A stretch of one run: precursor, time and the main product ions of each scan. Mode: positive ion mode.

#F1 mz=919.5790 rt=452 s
DOMINANT (> 50 %): 919.5781
TRACE (≤ 4 %): 123.0399	181.0834	266.1506	863.5151	864.5130

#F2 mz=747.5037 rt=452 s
DOMINANT (> 50 %): 747.5045
MINOR (4–15 %): 745.4880
TRACE (≤ 4 %): 123.0413	137.0566	181.0829	195.0981	255.1201	329.1574	369.1907	691.4395

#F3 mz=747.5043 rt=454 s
DOMINANT (> 50 %): 747.5035
MINOR (4–15 %): 745.4866
TRACE (≤ 4 %): 123.0416	137.0553	181.0827	195.0967	237.1091	253.1068	691.4407	693.4504

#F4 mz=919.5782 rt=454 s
DOMINANT (> 50 %): 919.5791
MINOR (4–15 %): 123.0392
TRACE (≤ 4 %): 137.0552	181.0844	195.0983	197.0769	211.0925	267.1181	269.1326	307.1470

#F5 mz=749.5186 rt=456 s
DOMINANT (> 50 %): 749.5192
MAJOR (15–50 %): 747.5035
TRACE (≤ 4 %): 123.0403	137.0550	197.0777	237.1077	255.1222	691.4418	693.4558	746.4966

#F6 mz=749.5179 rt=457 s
DOMINANT (> 50 %): 749.5170
MAJOR (15–50 %): 747.5010
TRACE (≤ 4 %): 123.0399	181.0831	197.0766	255.1182	387.1980	691.4372	693.4608	694.4572

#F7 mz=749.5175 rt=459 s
DOMINANT (> 50 %): 749.5182
MINOR (4–15 %): 747.5020
TRACE (≤ 4 %): 123.0417	137.0547	197.0768	209.0799	255.1177	329.1569	693.4526	694.4587

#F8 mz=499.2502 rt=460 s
DOMINANT (> 50 %): 123.0409	181.0825	195.0978	237.1071
MAJOR (15–50 %): 137.0550	197.0762	209.0801	253.1048	255.1191	295.1501

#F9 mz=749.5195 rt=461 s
DOMINANT (> 50 %): 749.5194
MINOR (4–15 %): 747.5052
TRACE (≤ 4 %): 123.0418	137.0579	197.0791	255.1209	329.1588	369.1894	385.1773	693.4498

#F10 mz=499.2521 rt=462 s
DOMINANT (> 50 %): 123.0413	181.0820	209.0763	237.1090	255.1203	295.1498
MAJOR (15–50 %): 179.0681	179.1050	195.0986	223.0938

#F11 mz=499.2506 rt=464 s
DOMINANT (> 50 %): 123.0402	237.1093
MAJOR (15–50 %): 137.0556	163.0717	181.0828	193.0839	195.0992	209.0791	235.1298	255.1193

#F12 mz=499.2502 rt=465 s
DOMINANT (> 50 %): 123.0393	181.0816	195.0996	223.0935	237.1057	255.1191	499.2534
MAJOR (15–50 %): 137.0566	209.0770	253.1043

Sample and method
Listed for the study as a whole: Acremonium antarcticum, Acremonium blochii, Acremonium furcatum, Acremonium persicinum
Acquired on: impact HD
Preparation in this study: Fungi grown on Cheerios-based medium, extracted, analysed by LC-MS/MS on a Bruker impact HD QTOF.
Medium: Cheerios-based medium
Method: LC-MS/MS, Bruker impact HD
Data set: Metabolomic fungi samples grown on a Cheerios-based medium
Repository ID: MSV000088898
